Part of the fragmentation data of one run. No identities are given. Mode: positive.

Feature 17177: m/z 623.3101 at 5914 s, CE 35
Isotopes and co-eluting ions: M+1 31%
251.2673 / 10
312.1918 / 7
390.1737 / 11
453.2521 / 11
475.2903 / 18
476.3153 / 5
510.2612 / 6
538.2515 / 100
539.2472 / 32

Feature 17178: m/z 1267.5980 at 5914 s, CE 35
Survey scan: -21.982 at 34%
354.5589 / 100

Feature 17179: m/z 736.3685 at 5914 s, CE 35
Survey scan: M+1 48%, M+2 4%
538.1531 / 5
539.2501 / 18
623.1819 / 13
624.2636 / 100

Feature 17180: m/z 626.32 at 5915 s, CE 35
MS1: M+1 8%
251.2122 / 9
252.2866 / 6
313.2542 / 8
365.3065 / 8
366.4464 / 8
391.1603 / 7
455.4057 / 5
476.2943 / 14
477.3001 / 20
478.2012 / 6
512.5655 / 8
521.7382 / 5
539.6829 / 47
540.4576 / 100
541.3932 / 44
608.5864 / 6

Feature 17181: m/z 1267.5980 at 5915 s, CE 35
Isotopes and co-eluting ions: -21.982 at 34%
400.9847 / 9
643.9846 / 22
645.4254 / 100
646.5797 / 7
681.2366 / 7
702.5247 / 15

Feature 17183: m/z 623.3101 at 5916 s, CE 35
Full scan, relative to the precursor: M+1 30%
251.1600 / 8
312.2673 / 9
364.1837 / 4
390.2769 / 13
453.1479 / 12
475.2927 / 18
476.3528 / 5
510.3333 / 6
538.2872 / 100
539.2374 / 36

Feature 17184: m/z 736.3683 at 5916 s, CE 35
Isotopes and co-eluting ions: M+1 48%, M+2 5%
539.4233 / 14
623.2458 / 15
624.3345 / 100

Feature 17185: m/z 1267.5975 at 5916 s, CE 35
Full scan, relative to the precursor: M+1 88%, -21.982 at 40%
622.0851 / 8
645.5350 / 100
876.2386 / 9
883.7789 / 20
1077.9099 / 20
1104.3569 / 5
1182.7341 / 8

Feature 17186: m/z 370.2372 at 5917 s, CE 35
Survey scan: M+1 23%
135.0243 / 92
160.9610 / 24
168.0323 / 12
175.0343 / 47
188.8944 / 25
222.0112 / 19
225.9712 / 17
237.0967 / 39
243.1497 / 16
248.2595 / 100
255.2515 / 23
267.2035 / 81
274.2597 / 15
285.0691 / 39
288.0305 / 28
340.2329 / 38
342.4107 / 14
352.1908 / 48

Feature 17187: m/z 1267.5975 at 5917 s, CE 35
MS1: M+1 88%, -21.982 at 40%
446.2390 / 7
645.5055 / 100

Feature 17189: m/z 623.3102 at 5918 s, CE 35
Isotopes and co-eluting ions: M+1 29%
251.1615 / 9
312.1938 / 7
390.2405 / 12
453.1835 / 12
475.3662 / 16
476.4088 / 4
510.3378 / 5
538.2568 / 100
539.2509 / 38

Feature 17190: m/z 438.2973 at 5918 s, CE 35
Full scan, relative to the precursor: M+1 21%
420.3139 / 100

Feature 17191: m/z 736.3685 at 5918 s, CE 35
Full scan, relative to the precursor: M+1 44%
538.3826 / 5
539.5305 / 4
623.3701 / 32
624.2486 / 100

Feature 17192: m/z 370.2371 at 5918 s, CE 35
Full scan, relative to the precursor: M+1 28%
112.0612 / 13
135.0437 / 85
161.1045 / 21
172.9983 / 9
175.1245 / 58
185.1028 / 9
189.1012 / 21
196.2035 / 14
225.1039 / 20
237.1492 / 10
239.1446 / 18
248.2086 / 93
255.1319 / 19
267.2485 / 100
285.2087 / 67
306.2085 / 37
340.3094 / 25
352.4378 / 38

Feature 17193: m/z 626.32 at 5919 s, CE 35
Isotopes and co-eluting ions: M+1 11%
251.2383 / 4
391.3477 / 5
392.2847 / 6
454.1970 / 5
455.1658 / 8
476.3750 / 7
477.3217 / 11
512.2755 / 6
539.2404 / 30
540.2817 / 100
541.2779 / 19

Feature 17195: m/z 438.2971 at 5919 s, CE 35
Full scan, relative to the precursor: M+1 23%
284.2968 / 28
420.3148 / 100

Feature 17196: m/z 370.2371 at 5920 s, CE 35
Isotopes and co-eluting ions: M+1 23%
134.9621 / 100
160.9362 / 35
175.1094 / 32
182.2223 / 7
186.0450 / 10
188.9149 / 26
196.1844 / 42
222.1464 / 18
237.1327 / 26
243.1343 / 23
248.1649 / 53
267.2368 / 86
285.1750 / 63
288.3210 / 26
322.3279 / 10
339.3227 / 9
352.2061 / 38
353.0439 / 9

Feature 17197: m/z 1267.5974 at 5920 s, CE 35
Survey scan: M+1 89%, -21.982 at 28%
449.8840 / 6
462.2826 / 32
645.3010 / 100
646.5551 / 48
749.0344 / 12
1250.1472 / 23

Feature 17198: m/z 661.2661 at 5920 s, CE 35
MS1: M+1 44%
256.8669 / 12
324.0680 / 13
350.3503 / 100
351.2087 / 15
373.3604 / 7
377.9141 / 14
434.1121 / 31
510.4570 / 8
514.2414 / 46
517.3473 / 18
524.8227 / 5
526.4410 / 15
544.6813 / 25
576.4355 / 7
593.2823 / 11
615.4564 / 13
643.3433 / 85

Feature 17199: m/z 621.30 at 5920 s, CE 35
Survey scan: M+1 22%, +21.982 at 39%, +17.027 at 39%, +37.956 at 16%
307.3596 / 4
361.4418 / 6
413.1176 / 4
424.3499 / 4
519.5818 / 4
536.1182 / 100
537.0154 / 16
586.0718 / 5
603.0737 / 16
603.6814 / 11

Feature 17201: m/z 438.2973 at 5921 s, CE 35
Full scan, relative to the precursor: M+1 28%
266.2887 / 4
284.3098 / 26
420.3091 / 100

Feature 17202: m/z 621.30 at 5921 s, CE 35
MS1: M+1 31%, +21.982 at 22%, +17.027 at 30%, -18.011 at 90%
258.3093 / 12
371.3640 / 4
372.4566 / 4
384.3234 / 9
419.2079 / 4
426.2979 / 4
429.4048 / 6
474.5797 / 7
483.1612 / 11
485.3701 / 6
510.2615 / 6
536.3671 / 100
557.5945 / 9
565.3059 / 10
571.3448 / 7
587.3917 / 12
602.2158 / 21
603.4757 / 45

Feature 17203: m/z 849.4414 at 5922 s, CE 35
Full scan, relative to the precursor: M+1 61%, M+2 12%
670.6548 / 6
831.4672 / 100

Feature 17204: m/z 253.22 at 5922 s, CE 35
183.0682 / 6
217.0420 / 12
235.2231 / 100

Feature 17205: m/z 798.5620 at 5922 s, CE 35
211.9810 / 18
279.0317 / 6
345.2398 / 6
350.3458 / 9
485.4316 / 22
519.0947 / 4
575.0975 / 5
602.0318 / 5
685.3909 / 5
695.2795 / 4
701.7390 / 5
712.6041 / 21
713.3563 / 8
738.1415 / 5
760.2137 / 4
762.3768 / 20
780.5620 / 100

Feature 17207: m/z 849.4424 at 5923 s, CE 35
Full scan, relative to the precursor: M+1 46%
670.5806 / 13
831.4777 / 100

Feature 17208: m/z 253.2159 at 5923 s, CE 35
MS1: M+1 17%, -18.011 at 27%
183.0271 / 5
217.1174 / 15
235.1974 / 100

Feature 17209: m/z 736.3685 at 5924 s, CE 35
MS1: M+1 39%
540.2752 / 6
624.2094 / 24
625.1974 / 100

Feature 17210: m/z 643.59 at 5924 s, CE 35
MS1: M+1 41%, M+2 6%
283.0276 / 23
463.3485 / 100
464.3347 / 9
558.2681 / 11
625.4459 / 12

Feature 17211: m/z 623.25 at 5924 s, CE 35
453.1492 / 9
475.3159 / 4
510.3586 / 5
538.2086 / 100

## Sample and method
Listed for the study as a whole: food metagenome, blank sample
Acquired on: LTQ-FT (Thermo Fisher Scientific)
Run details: organism: food metagenome; food: Pork sausage Vienna
Title: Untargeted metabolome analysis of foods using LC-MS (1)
